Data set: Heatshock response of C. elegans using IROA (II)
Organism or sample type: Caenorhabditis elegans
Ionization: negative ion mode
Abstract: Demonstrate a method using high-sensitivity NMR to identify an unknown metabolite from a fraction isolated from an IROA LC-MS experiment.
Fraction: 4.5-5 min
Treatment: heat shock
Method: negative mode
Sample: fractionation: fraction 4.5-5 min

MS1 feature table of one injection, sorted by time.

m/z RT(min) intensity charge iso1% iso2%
505.3115 10.15 2.4e4 - - -
468.2992 10.15 2.2e4 - - -
184.9836 10.17 3.5e5 - - -
141.0189 10.17 7.2e4 - - -
277.1833 10.17 4.9e4 - - -
112.9817 10.19 1.6e5 - - -
238.0713 10.19 8.6e4 - - -
474.2610 10.19 3.8e4 - - -
475.2641 10.19 3.3e4 - - -
155.0206 10.19 2.1e4 - - -
415.3163 10.21 1.1e5 - - -
215.1644 10.23 1.3e5 - - -
416.9600 10.25 3.6e5 - - -
369.1905 10.25 1.8e5 - - -
293.1748 10.25 1.7e5 - - -
250.9750 10.25 9.8e4 - - -
442.9586 10.25 7.6e4 - - -
499.2643 10.27 4.1e5 1 52 18
498.2609 10.27 3.0e5 - - -
521.3373 10.27 2.0e5 - - -
522.3405 10.27 1.7e5 1 41 -
520.3341 10.27 1.7e5 - - -
519.3309 10.27 1.5e5 - - -
518.3274 10.27 9.7e4 - - -
517.3239 10.27 5.9e4 - - -
567.2517 10.27 5.3e4 1 54 -
566.2479 10.27 4.3e4 - - -
224.9984 10.27 4.1e4 - - -
516.3211 10.27 3.3e4 - - -
589.3252 10.27 2.5e4 - - -
588.3223 10.27 2.4e4 - - -
283.1523 10.27 2.3e4 - - -
100.0126 10.27 2.1e4 - - -
239.0665 10.29 2.7e5 - - -
410.9485 10.29 8.2e4 - - -
364.9433 10.29 7.7e4 - - -
258.0510 10.31 3.3e5 - - -
112.9964 10.31 7.5e4 - - -
119.0360 10.31 5.0e4 - - -
467.2958 10.31 3.2e4 - - -
183.1020 10.33 2.6e4 - - -
941.6690 10.33 2.5e4 - - -
222.7905 10.33 2.4e4 - - -
588.8957 10.35 4.7e4 - - -
488.8927 10.35 2.4e4 - - -
333.1343 10.37 5.0e5 1 13 -
401.1213 10.37 8.8e4 - - -
450.2613 10.37 5.3e4 - - -
452.2678 10.37 2.8e4 - - -
138.0304 10.37 2.0e4 - - -
226.1159 10.39 2.1e4 - - -
512.9581 10.41 2.3e5 - - -
297.1519 10.41 1.9e5 1 17 -
468.9684 10.41 7.9e4 - - -
271.1906 10.41 3.9e4 - - -
432.9303 10.43 1.4e5 - - -
451.2642 10.43 3.3e4 - - -
458.9297 10.43 3.3e4 - - -
97.0299 10.43 3.1e4 - - -
361.1620 10.45 1.5e5 - - -
434.9272 10.45 3.9e4 - - -
134.0357 10.45 2.3e4 - - -
295.1546 10.47 6.6e4 - - -
125.0353 10.47 2.2e4 - - -
224.0921 10.50 3.0e5 - - -
453.3110 10.50 3.0e4 - - -
90.9338 10.50 2.2e4 - - -
438.2608 10.51 1.8e5 - - -
439.2643 10.51 1.6e5 - - -
440.2678 10.51 8.1e4 1 46 -
456.3214 10.51 7.9e4 - - -
455.3178 10.51 7.0e4 - - -
457.3246 10.51 6.0e4 - - -
454.3146 10.51 5.7e4 - - -
458.3280 10.51 3.5e4 - - -
381.1869 10.51 2.5e4 - - -
743.5703 10.51 2.4e4 - - -
136.0148 10.51 2.3e4 - - -
365.1391 10.51 2.1e4 - - -
311.1853 10.54 6.8e4 - - -
119.0361 10.54 5.0e4 - - -
171.9464 10.54 3.8e4 - - -
255.1229 10.54 2.3e4 - - -
249.1486 10.56 1.3e5 - - -
257.0672 10.56 2.3e4 - - -
112.9819 10.58 1.3e5 - - -
303.0359 10.60 5.6e4 - - -
139.0034 10.60 2.5e4 - - -
217.1074 10.60 2.1e4 - - -
350.9684 10.62 1.0e5 - - -
956.6883 10.62 2.5e4 - - -
501.2802 10.64 1.6e5 - - -
500.2770 10.64 1.5e5 - - -
502.2828 10.64 1.0e5 1 36 -
523.3534 10.64 8.2e4 - - -
171.1385 10.64 7.6e4 - - -
524.3566 10.64 7.3e4 1 46 -
522.3502 10.64 6.5e4 - - -
521.3472 10.64 6.4e4 - - -
520.3438 10.64 3.9e4 - - -
289.0858 10.64 3.7e4 - - -
267.1058 10.64 3.3e4 - - -
277.1435 10.64 2.5e4 - - -
394.9744 10.66 3.5e4 - - -
254.8587 10.66 2.2e4 - - -
257.1749 10.66 2.1e4 - - -
245.1021 10.66 2.0e4 - - -
108.0069 10.70 2.2e4 - - -
275.1678 10.72 3.8e4 - - -
493.3116 10.72 3.6e4 - - -
241.1437 10.72 3.5e4 - - -
492.3081 10.72 2.7e4 - - -
291.1990 10.74 6.9e4 - - -
734.5782 10.74 2.0e4 - - -
162.9820 10.78 4.6e4 - - -
119.0360 10.78 4.3e4 - - -
273.1334 10.78 2.2e4 - - -
112.9818 10.80 1.3e5 - - -
565.3344 10.80 3.5e4 - - -
476.2765 10.82 4.8e5 - - -
477.2799 10.82 4.7e5 1 48 16
497.3463 10.82 2.9e5 - - -
498.3495 10.82 2.7e5 1 51 -
496.3431 10.82 2.5e5 - - -
494.3368 10.82 1.1e5 - - -
229.1436 10.82 8.5e4 - - -
493.3335 10.82 6.0e4 - - -
545.2673 10.82 5.7e4 1 44 -
111.0088 10.82 4.4e4 - - -
566.3379 10.82 3.8e4 - - -
492.3303 10.82 3.6e4 - - -
483.2995 10.82 2.4e4 - - -
263.1279 10.84 4.1e5 - - -
495.3399 10.84 1.9e5 - - -
112.9731 10.84 8.8e4 - - -
544.2635 10.84 5.3e4 - - -
524.3562 10.84 4.0e4 - - -
225.1488 10.84 3.9e4 - - -
520.3437 10.84 2.7e4 - - -
563.3271 10.84 2.7e4 - - -
315.2529 10.86 9.1e4 - - -
112.9737 10.86 9.0e4 - - -
147.9265 10.88 3.2e4 - - -
239.0665 10.90 2.9e5 - - -
520.9082 10.90 6.6e4 - - -
886.9793 10.90 3.4e4 2 53 -
181.0711 10.90 2.9e4 - - -
309.1291 10.90 2.5e4 - - -
834.6380 10.90 2.5e4 - - -
113.0176 10.90 2.5e4 - - -
133.0502 10.90 2.3e4 - - -
170.0455 10.90 2.2e4 - - -
656.8831 10.90 2.2e4 - - -
753.6418 10.90 2.2e4 - - -
733.5464 10.90 2.0e4 - - -
85.0296 10.90 2.0e4 - - -
134.9871 10.92 5.8e4 - - -
162.9822 10.92 5.0e4 - - -
835.6420 10.92 3.6e4 - - -
139.0760 10.92 2.5e4 - - -
257.1750 10.92 2.2e4 - - -
368.9359 10.92 2.2e4 - - -
852.6702 10.92 2.1e4 - - -
229.9363 10.92 2.1e4 - - -
225.0761 10.92 2.0e4 - - -
508.9259 10.94 5.1e5 1 8 33
202.9511 10.94 2.5e5 - - -
104.9944 10.94 1.0e5 - - -
576.9133 10.94 8.5e4 - - -
578.9103 10.94 2.6e4 - - -
798.5517 10.94 2.0e4 - - -
229.1800 10.96 1.9e5 1 13 -
889.7927 10.96 2.9e4 - - -
297.1682 10.96 2.4e4 - - -
309.2060 10.96 2.1e4 - - -
956.6879 10.96 2.1e4 - - -
279.1626 10.98 9.5e4 - - -
119.0360 10.98 5.0e4 - - -
313.1639 10.98 2.8e4 - - -
123.0448 10.98 2.3e4 - - -
194.0815 10.98 2.0e4 - - -
227.1645 11.00 2.8e4 - - -
179.0556 11.00 2.7e4 - - -
377.1603 11.02 1.7e5 - - -
222.7905 11.04 2.0e4 - - -
247.1331 11.06 5.9e4 - - -
393.2481 11.06 2.9e4 - - -
532.2641 11.06 2.7e4 - - -
465.2800 11.08 3.5e5 - - -
464.2766 11.08 2.9e5 - - -
485.3469 11.08 1.9e5 - - -
466.2830 11.08 1.8e5 1 35 -
484.3435 11.08 1.7e5 - - -
498.8974 11.08 1.7e5 - - -
483.3403 11.08 1.6e5 - - -
500.8944 11.08 1.3e5 - - -
486.3501 11.08 1.2e5 - - -
482.3369 11.08 8.3e4 - - -
481.3332 11.08 4.9e4 - - -
300.2170 11.08 4.7e4 - - -
381.1867 11.08 3.7e4 - - -
533.2671 11.08 3.7e4 - - -
737.6595 11.08 2.2e4 - - -
112.9819 11.10 1.3e5 - - -
162.9819 11.10 5.0e4 - - -
379.1549 11.10 4.5e4 - - -
106.0413 11.10 3.7e4 - - -
836.6471 11.10 2.6e4 - - -
112.9990 11.12 1.3e5 - - -
452.2766 11.12 1.1e5 - - -
315.2528 11.12 9.2e4 - - -
453.2801 11.12 8.3e4 - - -
313.2375 11.12 5.9e4 - - -
454.2835 11.12 4.2e4 - - -
470.3370 11.12 3.4e4 - - -
241.1801 11.12 2.8e4 - - -
92.0347 11.12 2.6e4 - - -
469.3339 11.12 2.2e4 - - -
472.3441 11.12 2.1e4 - - -
778.6638 11.12 2.0e4 - - -
471.3407 11.14 3.0e4 - - -
467.3308 11.14 2.5e4 - - -
119.0360 11.16 4.3e4 - - -
381.3362 11.18 5.0e4 - - -
91.0065 11.20 4.3e4 - - -
111.0088 11.22 3.0e4 - - -
112.9905 11.24 1.3e5 - - -
112.9916 11.24 6.5e4 - - -
852.6699 11.24 2.1e4 - - -
525.3691 11.26 7.7e4 - - -
521.3560 11.26 2.6e4 - - -
162.8929 11.26 2.4e4 - - -
503.2958 11.29 1.7e5 - - -
502.2924 11.29 1.6e5 - - -
504.2987 11.29 1.1e5 1 34 -
524.3659 11.29 8.1e4 - - -
523.3625 11.29 7.6e4 - - -
309.2061 11.29 6.6e4 - - -
526.3721 11.29 6.5e4 1 55 -
305.2145 11.29 6.5e4 - - -
522.3593 11.29 3.4e4 - - -
507.3268 11.29 3.4e4 - - -
113.0174 11.29 2.8e4 - - -
255.1228 11.29 2.7e4 - - -
889.7925 11.29 2.6e4 - - -
112.9931 11.31 4.3e4 - - -
119.0360 11.31 4.3e4 - - -
207.1019 11.31 3.7e4 - - -
112.9817 11.33 1.4e5 - - -
421.1864 11.33 1.2e5 - - -
425.3624 11.33 2.4e4 - - -
506.3231 11.35 2.2e4 - - -
202.9508 11.39 5.9e4 - - -
514.9328 11.39 5.5e4 - - -
560.9385 11.39 4.1e4 - - -
184.9836 11.39 3.5e4 - - -
576.9334 11.39 3.3e4 - - -
530.9276 11.39 3.0e4 - - -
392.9382 11.39 2.9e4 - - -
245.1021 11.39 2.3e4 - - -
366.9387 11.41 6.1e5 1 6 34
626.9102 11.41 4.3e5 1 13 28
277.1435 11.41 3.2e5 - - -
440.2428 11.41 2.1e5 - - -
200.9537 11.41 1.5e5 - - -
694.8969 11.41 5.6e4 - - -
112.9690 11.47 5.2e4 - - -
295.2268 11.47 3.4e4 - - -
111.0087 11.47 3.0e4 - - -
119.0361 11.49 4.7e4 - - -
257.1750 11.49 2.1e4 - - -
832.6623 11.49 2.1e4 - - -
706.5551 11.49 2.0e4 - - -
778.6647 11.49 2.0e4 - - -
612.9519 11.51 2.9e5 - - -
112.9820 11.51 1.1e5 - - -
708.9379 11.51 3.0e4 - - -
614.9513 11.51 2.7e4 - - -
818.6449 11.51 2.3e4 1 70 -
255.2321 11.51 2.3e4 - - -
325.1832 11.53 3.6e5 1 21 6
112.9733 11.53 8.9e4 - - -
273.1335 11.53 2.4e4 - - -
134.0357 11.53 2.1e4 - - -
471.2484 11.55 2.6e5 1 28 9
112.9989 11.55 1.3e5 - - -
361.1656 11.55 1.2e5 - - -
90.9950 11.55 4.9e4 - - -
548.9186 11.55 4.0e4 - - -
337.1605 11.55 3.5e4 - - -
91.0143 11.55 3.3e4 - - -
255.1957 11.55 2.8e4 - - -
122.9753 11.55 2.1e4 - - -
568.3532 11.57 2.4e5 - - -
565.3432 11.57 1.4e5 - - -
493.3428 11.57 1.3e5 - - -
614.2668 11.57 8.0e4 - - -
564.3401 11.57 7.2e4 - - -
592.9491 11.57 6.1e4 - - -
635.3377 11.57 3.9e4 - - -
551.2967 11.57 3.5e4 - - -
298.3026 11.57 3.5e4 - - -
552.2999 11.57 2.9e4 - - -
297.2995 11.57 2.6e4 - - -
546.2794 11.59 6.2e5 - - -
547.2828 11.59 5.3e5 1 53 23
495.3494 11.59 4.6e5 - - -
485.3158 11.59 4.5e5 - - -
483.3091 11.59 4.3e5 - - -
484.3124 11.59 3.8e5 - - -
486.3192 11.59 3.2e5 - - -
487.3224 11.59 3.0e5 - - -
567.3498 11.59 2.8e5 - - -
494.3461 11.59 2.5e5 - - -
488.3258 11.59 2.4e5 - - -
395.2577 11.59 2.2e5 1 24 -
489.3292 11.59 2.2e5 - - -
566.3465 11.59 2.2e5 - - -
569.3565 11.59 1.8e5 - - -
490.3325 11.59 1.7e5 - - -
491.3359 11.59 1.6e5 - - -
492.3392 11.59 1.3e5 - - -
642.9459 11.59 1.1e5 - - -
526.9363 11.59 1.1e5 - - -
615.2704 11.59 9.2e4 1 45 -
281.2455 11.59 8.1e4 - - -
516.9530 11.59 7.6e4 - - -
282.2489 11.59 5.8e4 - - -
563.3369 11.59 5.4e4 - - -
477.0318 11.59 5.1e4 - - -
521.3059 11.59 4.1e4 - - -
553.3029 11.59 3.9e4 - - -
636.3409 11.59 3.6e4 - - -
520.3025 11.59 3.6e4 - - -
542.3764 11.59 3.5e4 - - -
634.3342 11.59 3.4e4 - - -
751.6348 11.59 3.2e4 - - -
523.3128 11.59 3.2e4 - - -
299.2218 11.59 3.1e4 - - -
111.0085 11.59 3.1e4 - - -
554.3065 11.59 2.4e4 - - -
543.3808 11.59 2.2e4 - - -
243.0865 11.59 2.0e4 - - -
243.1956 11.61 1.1e5 1 18 -
506.2870 11.61 1.1e5 - - -
507.2903 11.61 1.1e5 - - -
508.2934 11.61 7.3e4 1 49 -
480.9314 11.61 6.1e4 - - -
162.9821 11.61 5.4e4 - - -
528.3612 11.61 5.0e4 - - -
526.3540 11.61 4.3e4 - - -
522.3094 11.61 4.1e4 - - -
833.6679 11.61 2.3e4 - - -
441.2512 11.63 3.8e5 1 22 -
367.1900 11.63 1.3e5 - - -
527.3575 11.63 5.8e4 - - -
529.3639 11.63 3.6e4 - - -
421.2249 11.65 1.1e5 - - -
352.1347 11.65 5.8e4 - - -
493.3118 11.65 4.6e4 - - -
541.3736 11.65 2.6e4 - - -
194.9879 11.65 2.0e4 - - -
239.0665 11.67 4.3e5 - - -
514.3815 11.67 2.7e4 - - -
173.9255 11.67 2.7e4 - - -
515.3847 11.67 2.6e4 - - -
321.2188 11.69 3.5e5 1 16 -
162.9822 11.69 4.0e4 - - -
485.2772 11.71 1.7e5 - - -
295.2267 11.75 1.4e5 - - -
467.2957 11.77 2.0e5 1 50 18
466.2922 11.77 1.9e5 - - -
314.2326 11.77 9.4e4 - - -
485.3563 11.77 7.9e4 - - -
486.3597 11.77 7.7e4 - - -
112.9968 11.77 6.0e4 - - -
484.3531 11.77 5.4e4 - - -
487.3624 11.77 5.1e4 - - -
171.1385 11.77 4.7e4 - - -
483.3491 11.77 3.4e4 - - -
482.3459 11.77 2.8e4 - - -
529.3030 11.79 7.0e4 - - -
582.9447 11.81 2.2e5 - - -
608.9440 11.81 7.3e4 - - -
416.9600 11.81 3.6e4 - - -
447.1349 11.83 7.3e4 1 27 -
262.1439 11.83 3.2e4 - - -
377.1917 11.83 2.8e4 - - -
221.1539 11.85 1.9e5 - - -
112.9987 11.89 1.3e5 - - -
87.6670 11.91 1.1e5 - - -
87.6658 11.91 3.6e4 - - -
303.1991 11.91 2.5e4 - - -
233.1538 11.93 4.0e5 1 19 -
286.9429 11.93 9.1e4 - - -
288.9399 11.93 8.3e4 - - -
856.9597 11.93 3.6e4 - - -
112.9739 11.95 7.2e4 - - -
600.3220 11.95 4.6e4 1 49 -
599.3182 11.95 3.9e4 - - -
